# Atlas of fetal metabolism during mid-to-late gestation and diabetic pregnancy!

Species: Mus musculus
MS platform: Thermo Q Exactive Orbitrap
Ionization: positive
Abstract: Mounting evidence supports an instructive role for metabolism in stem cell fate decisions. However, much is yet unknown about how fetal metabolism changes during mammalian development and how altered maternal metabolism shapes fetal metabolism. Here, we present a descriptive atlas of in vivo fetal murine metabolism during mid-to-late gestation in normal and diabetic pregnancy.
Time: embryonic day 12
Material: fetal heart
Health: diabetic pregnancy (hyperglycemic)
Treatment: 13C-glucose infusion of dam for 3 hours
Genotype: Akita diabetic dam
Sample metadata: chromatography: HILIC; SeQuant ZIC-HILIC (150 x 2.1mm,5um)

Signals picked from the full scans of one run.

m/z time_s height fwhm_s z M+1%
282.2313 185 8.3e4 38 - -
283.1033 185 4.5e4 41 - -
283.3320 185 3.8e4 37 - -
282.3209 185 2.8e4 13 - -
161.1000 185 2.6e4 48 - -
220.0958 185 2.3e4 38 - -
101.0600 185 2.2e4 32 - -
340.2950 185 1.9e4 19 - -
312.1296 185 1.9e4 25 - -
231.1430 185 1.6e4 93 - -
116.0708 188 7.6e4 95 - -
164.0916 188 3.7e4 35 - -
206.0809 188 3.0e4 31 - -
151.0613 188 3.0e4 41 - -
241.0000 188 2.6e4 40 - -
215.1639 188 2.3e4 31 - -
212.1148 188 2.2e4 34 - -
201.1120 188 1.9e4 80 - -
276.1802 191 9.6e4 64 1 17
151.1157 191 6.2e4 44 - -
198.1123 191 2.1e4 119 - -
203.1105 191 1.9e4 38 - -
424.1850 191 1.5e4 15 - -
134.0811 194 1.2e5 35 - -
238.0931 194 8.8e4 38 - -
220.0324 194 3.1e4 44 - -
165.0860 194 2.6e4 38 - -
446.1946 194 2.6e4 60 - -
465.2087 194 2.4e4 66 - -
244.1904 194 2.2e4 64 - -
301.2844 194 1.6e4 19 - -
220.1526 197 7.5e4 25 - -
261.0283 197 5.0e4 54 - -
220.0780 197 2.4e4 22 - -
220.0727 197 2.2e4 41 - -
180.1017 197 2.0e4 90 - -
191.1640 197 1.8e4 32 - -
220.1065 201 5.6e4 54 - -
220.1286 201 5.6e4 22 - -
220.2047 201 3.9e4 51 - -
343.2948 201 2.0e4 28 - -
272.1170 201 1.9e4 26 - -
390.2224 201 1.9e4 45 - -
486.1866 201 1.8e4 38 - -
232.1176 201 1.5e4 52 - -
438.3779 201 1.3e4 16 - -
202.1071 204 1.8e5 57 - -
228.2682 204 1.0e5 51 1 16
258.0734 204 7.8e4 51 - -
273.1201 204 3.7e4 42 - -
330.1693 204 3.6e4 105 - -
480.1943 204 2.8e4 39 - -
220.1619 204 2.3e4 35 - -
280.1621 204 2.0e4 84 - -
112.0759 204 1.3e4 32 - -
281.2946 207 1.6e5 51 - -
453.1868 207 1.6e5 51 1 18
464.2054 207 1.0e5 76 - -
271.1135 207 4.5e4 38 - -
269.1004 207 3.8e4 38 - -
264.0814 207 3.3e4 35 - -
268.1529 207 2.3e4 19 - -
127.0155 207 2.2e4 29 - -
175.1075 207 1.9e4 74 - -
354.2842 207 1.9e4 122 - -
268.0578 207 1.6e4 16 - -
323.1805 210 1.0e5 48 1 20
147.0755 210 9.2e4 42 - -
111.0555 210 8.6e4 113 - -
212.1301 210 7.7e4 26 - -
258.1080 210 7.4e4 42 - -
184.0966 210 7.2e4 54 - -
220.1549 210 6.9e4 26 - -
461.2095 210 5.8e4 42 - -
221.1153 210 3.9e4 48 - -
182.0559 210 2.8e4 32 - -
171.1376 210 2.6e4 191 - -
206.0665 210 2.0e4 125 - -
245.0950 210 2.0e4 32 - -
217.0817 210 1.9e4 29 - -
250.1282 210 1.9e4 26 - -
135.0755 210 1.6e4 26 - -
226.1069 210 1.5e4 90 - -
479.1910 213 1.4e5 42 - -
114.0551 213 7.2e4 35 - -
248.1694 213 4.3e4 217 - -
163.0793 213 3.5e4 52 - -
90.0554 213 3.2e4 52 - -
246.1140 213 2.8e4 45 - -
242.1124 213 2.7e4 39 - -
234.9821 213 2.5e4 19 - -
235.1172 213 1.4e4 75 - -
146.0810 217 8.3e4 55 - -
128.0706 217 4.0e4 138 - -
255.1442 217 3.5e4 45 - -
212.1158 217 2.5e4 42 - -
179.0912 217 2.0e4 29 - -
164.0827 217 1.9e4 32 - -
178.0531 217 1.9e4 29 - -
177.0544 217 1.5e4 49 - -
300.1200 220 1.9e5 55 - -
347.1488 220 6.1e4 33 - -
192.0864 220 4.1e4 48 - -
355.1714 220 4.1e4 19 - -
213.0520 220 3.0e4 36 - -
322.1017 220 2.9e4 52 - -
446.0692 220 2.9e4 36 - -
182.1022 220 2.3e4 42 - -
212.0154 220 2.1e4 42 - -
417.3324 220 1.6e4 16 - -
235.1688 220 1.3e4 68 - -
137.0588 223 1.0e5 33 - -
136.0787 223 5.0e4 26 - -
136.0563 223 4.1e4 29 - -
218.1020 223 3.5e4 58 - -
328.1383 223 2.9e4 49 - -
205.1182 223 2.7e4 36 - -
228.1703 223 2.3e4 13 - -
282.2982 223 2.2e4 16 - -
134.0722 223 1.7e4 32 - -
189.0868 223 1.6e4 39 - -
154.0722 223 1.4e4 16 - -
180.0865 223 1.4e4 26 - -
317.1534 223 1.2e4 36 - -
219.1417 226 1.3e5 45 1 27
185.0571 226 7.2e4 36 - -
333.1758 226 2.4e4 20 - -
171.0761 226 1.9e4 55 - -
168.0323 226 1.8e4 19 - -
207.0392 226 1.7e4 26 - -
114.0339 226 1.7e4 26 - -
198.0430 226 1.3e4 26 - -
156.0653 226 1.3e4 42 - -
415.2103 226 1.1e4 19 - -
271.2738 229 1.4e5 29 1 16
141.0656 229 5.5e4 42 - -
202.0141 229 3.2e4 33 - -
166.0775 229 3.1e4 29 - -
115.0867 229 2.0e4 16 - -
511.2073 229 1.9e4 42 - -
225.1342 229 1.2e4 52 - -
294.1540 233 9.8e4 32 1 30
325.1532 233 7.1e4 32 - -
136.0800 233 3.4e4 29 - -
385.1960 233 3.1e4 26 - -
293.2581 233 3.0e4 26 - -
236.1123 233 2.5e4 68 - -
505.2320 233 2.2e4 45 - -
126.0662 233 2.0e4 62 - -
237.0865 233 2.0e4 13 - -
152.0375 233 2.0e4 32 - -
227.1247 233 1.7e4 16 - -
253.0926 233 1.7e4 13 - -
223.9958 233 1.7e4 26 - -
413.1011 233 1.6e4 23 - -
246.0968 233 1.6e4 33 - -
136.0664 233 1.6e4 33 - -
262.1432 233 1.5e4 52 - -
276.1436 233 1.5e4 16 - -
198.1234 233 1.4e4 39 - -
159.0763 233 1.2e4 19 - -
226.0819 236 1.7e5 29 1 12
166.1103 236 1.0e5 20 - -
166.0788 236 9.9e4 20 - -
212.0842 236 8.9e4 115 - -
166.0802 236 7.6e4 16 - -
166.1428 236 6.4e4 20 - -
166.0612 236 5.7e4 26 - -
462.1895 236 4.6e4 74 - -
166.0306 236 4.5e4 23 - -
167.0832 236 4.2e4 23 - -
300.1740 236 3.9e4 29 - -
421.1369 236 3.8e4 26 - -
115.0633 236 3.5e4 32 - -
136.0484 236 3.3e4 32 - -
166.1155 236 3.2e4 20 - -
188.0678 236 3.0e4 16 - -
186.0759 236 2.5e4 77 - -
190.0861 236 2.5e4 26 - -
435.0833 236 2.4e4 33 - -
345.1107 236 2.4e4 13 - -
251.0540 236 2.3e4 119 - -
246.1443 236 2.2e4 49 - -
131.0491 236 2.2e4 16 - -
118.0653 236 2.1e4 29 - -
114.0622 236 2.1e4 19 - -
361.1384 236 2.0e4 49 - -
301.1232 236 2.0e4 33 - -
253.2634 236 1.9e4 39 - -
207.1128 236 1.9e4 13 - -
336.1921 236 1.7e4 104 - -
144.0812 236 1.6e4 42 - -
353.2060 236 1.5e4 45 - -
114.0552 239 1.6e5 39 1 12
332.1696 239 8.9e4 16 - -
210.0500 239 8.1e4 26 - -
212.1048 239 7.2e4 115 - -
573.1726 239 6.8e4 43 - -
199.1564 239 4.2e4 23 - -
404.2172 239 4.1e4 20 - -
149.0596 239 3.6e4 23 - -
103.0545 239 3.3e4 23 - -
212.1084 239 3.1e4 43 - -
114.0803 239 2.9e4 23 - -
181.0525 239 2.4e4 29 - -
254.1229 239 2.4e4 29 - -
447.3577 239 1.9e4 20 - -
117.0660 239 1.8e4 78 - -
248.0637 239 1.8e4 33 - -
478.1456 239 1.7e4 26 - -
196.1177 239 1.5e4 20 - -
263.1097 239 1.5e4 26 - -
171.0998 239 1.4e4 88 - -
314.1785 239 1.1e4 29 - -
164.0374 243 1.4e5 32 - -
148.1330 243 1.2e5 23 - -
166.0638 243 8.1e4 19 - -
298.1139 243 7.8e4 39 - -
166.0919 243 5.6e4 23 - -
329.0834 243 5.4e4 36 - -
227.1385 243 4.3e4 49 - -
212.0535 243 3.1e4 49 - -
330.0588 243 3.0e4 39 - -
150.0760 243 2.7e4 33 - -
781.2536 243 2.2e4 26 - -
198.1333 243 1.9e4 26 - -
316.1361 243 1.8e4 29 - -
151.1116 243 1.7e4 78 - -
173.0807 243 1.6e4 75 - -
241.1276 243 1.5e4 33 - -
352.1231 243 1.5e4 29 - -
171.1202 243 1.4e4 33 - -
345.0575 243 1.3e4 23 - -
258.1537 243 1.2e4 19 - -
400.1603 246 5.0e4 29 - -
324.1281 246 4.1e4 43 - -
384.0669 246 3.7e4 43 - -
149.0806 246 3.3e4 36 - -
302.1592 246 2.8e4 16 - -
446.1671 246 2.7e4 88 - -
446.2179 246 2.4e4 13 - -
212.0497 246 2.1e4 26 - -
319.1394 246 1.9e4 39 - -
259.0782 246 1.8e4 23 - -
595.1542 246 1.8e4 33 - -
166.1010 246 1.7e4 13 - -
212.0328 246 1.7e4 23 - -
158.0963 246 1.7e4 94 - -
540.1709 246 1.5e4 23 - -
195.0649 246 1.1e4 13 - -
185.0919 246 1.1e4 20 - -
104.0595 246 1.0e4 36 - -
159.0626 249 1.5e5 23 - -
298.1661 249 1.3e5 23 - -
101.0600 249 7.5e4 29 - -
139.0977 249 4.9e4 23 - -
168.0946 249 4.2e4 32 - -
252.1243 249 3.4e4 19 - -
137.0986 249 3.4e4 26 - -
270.1541 249 3.3e4 32 - -
258.0805 249 3.3e4 29 - -
280.1435 249 3.2e4 19 - -
137.0752 249 2.3e4 23 - -
137.0763 249 2.0e4 16 - -
328.1765 249 1.8e4 23 - -
71.0498 249 1.7e4 19 - -
229.2353 249 1.4e4 29 - -
183.0415 249 1.3e4 19 - -
128.9535 249 1.1e4 16 - -
281.1397 252 1.2e5 26 - -
303.1213 252 5.1e4 23 - -
297.1701 252 3.2e4 19 - -
302.1246 252 2.9e4 16 - -
384.2027 252 2.9e4 26 - -
254.1399 252 2.8e4 23 - -
205.0471 252 2.1e4 39 - -
201.1232 252 1.7e4 29 - -
217.1794 252 1.3e4 42 - -
88.0541 256 6.1e4 23 - -
88.0785 256 4.5e4 13 - -
212.1184 256 2.6e4 33 - -
231.1075 256 2.3e4 33 - -
83.0497 256 2.0e4 23 - -
137.0378 256 2.0e4 23 - -
137.0851 256 1.8e4 16 - -
514.2087 256 1.5e4 13 - -
267.1333 256 1.5e4 39 - -
201.2403 256 1.5e4 23 - -
88.0653 256 1.4e4 16 - -
445.1639 259 1.7e5 113 - -
299.1628 259 7.4e4 16 - -
132.0952 259 5.8e4 36 - -
369.3468 259 4.0e4 16 - -
175.0015 259 2.5e4 20 - -
326.2064 259 2.3e4 13 - -
461.1373 259 1.8e4 49 - -
193.0946 262 1.9e5 78 - -
132.1179 262 1.2e5 22 - -
298.1853 262 7.7e4 26 - -
212.1053 262 7.4e4 39 - -
159.0276 262 7.3e4 26 - -
129.1024 262 4.9e4 20 - -
132.1108 262 4.8e4 19 - -
132.0909 262 3.8e4 19 - -
176.0656 262 2.9e4 19 - -
253.1288 262 1.9e4 29 - -
438.1953 262 1.8e4 16 - -
480.1611 262 1.6e4 23 - -
174.0759 265 1.6e5 55 1 12
130.0499 265 1.5e5 46 1 10
168.0766 265 1.4e5 36 - -
132.0611 265 1.1e5 29 - -
268.1749 265 9.8e4 19 - -
200.2371 265 8.4e4 42 - -
217.0679 265 7.2e4 32 - -
192.0652 265 5.6e4 26 - -
132.0818 265 5.1e4 39 - -
412.2336 265 4.7e4 23 - -
161.0919 265 3.5e4 33 - -
136.0755 265 2.2e4 36 - -
307.0927 265 2.0e4 16 - -
197.9805 265 1.5e4 26 - -
84.0813 265 1.4e4 29 - -
268.1398 269 1.3e5 29 - -
132.0963 269 1.1e5 29 - -
231.0736 269 8.0e4 29 - -
222.1072 269 7.8e4 32 - -
132.1417 269 6.4e4 42 - -
241.0790 269 5.5e4 32 - -
163.0792 269 5.3e4 26 - -
198.0871 269 4.9e4 36 - -
164.0827 269 4.2e4 23 - -
350.1439 269 3.8e4 33 - -
339.6204 269 2.9e4 138 - -
274.1754 269 2.5e4 42 - -
409.0675 269 2.1e4 26 - -
132.0849 272 1.6e5 32 - -
197.1130 272 1.5e5 23 - -
342.3106 272 1.4e5 33 1 22
200.1756 272 9.3e4 17 - -
204.1515 272 8.3e4 23 - -
204.1587 272 4.7e4 39 - -
413.3727 272 4.6e4 39 - -
240.1086 272 3.9e4 39 - -
420.1789 272 3.6e4 23 - -
206.1394 272 2.2e4 23 - -
387.0855 272 1.4e4 20 - -
444.2690 272 1.4e4 33 - -
204.1148 275 1.4e5 29 - -
204.0897 275 1.3e5 29 1 13
132.0968 275 1.2e5 39 - -
132.0625 275 9.2e4 29 - -
319.0539 275 8.4e4 29 - -
76.0763 275 8.3e4 29 - -
132.1431 275 7.4e4 29 - -
126.0775 275 7.4e4 29 - -
204.0459 275 6.1e4 23 - -
205.1206 275 5.0e4 36 - -
107.9670 275 4.5e4 29 - -
132.1085 275 4.3e4 36 - -
204.1356 275 4.2e4 36 - -
132.1157 275 2.8e4 33 - -
190.0820 275 2.6e4 16 - -
350.1912 275 2.4e4 23 - -
204.1473 275 2.2e4 17 - -
404.0310 275 2.1e4 19 - -
299.1704 275 2.0e4 39 - -
244.0890 275 1.8e4 26 - -
152.0704 275 1.8e4 32 - -
322.1603 275 1.7e4 26 - -
167.1065 275 1.3e4 13 - -
370.2328 278 1.3e5 39 1 21
85.0282 278 5.1e4 36 - -
102.0665 278 3.8e4 29 - -
514.3110 278 3.4e4 36 - -
618.3905 278 2.5e4 16 - -
106.0865 278 2.4e4 112 - -
177.0859 278 2.3e4 39 - -
656.2507 278 1.9e4 91 - -
192.9442 278 1.7e4 13 - -
238.1796 278 1.4e4 49 - -
415.2101 278 1.2e4 36 - -
187.1075 282 1.4e5 29 1 11
164.0915 282 1.4e5 36 - -
186.1123 282 1.3e5 32 - -
747.2700 282 1.2e5 42 1 53
217.1179 282 8.1e4 35 - -
133.0991 282 6.6e4 42 - -
204.1308 282 6.6e4 26 - -
204.0866 282 5.1e4 77 - -
530.1411 282 4.3e4 29 - -
312.1103 282 3.8e4 36 - -
117.1389 282 3.8e4 19 - -
216.0861 282 3.5e4 32 - -
204.1070 282 3.3e4 29 - -
286.1585 282 3.1e4 45 - -
132.0936 282 2.9e4 52 - -
491.2527 282 2.9e4 23 - -
145.0493 282 2.7e4 32 - -
211.0685 282 2.3e4 20 - -
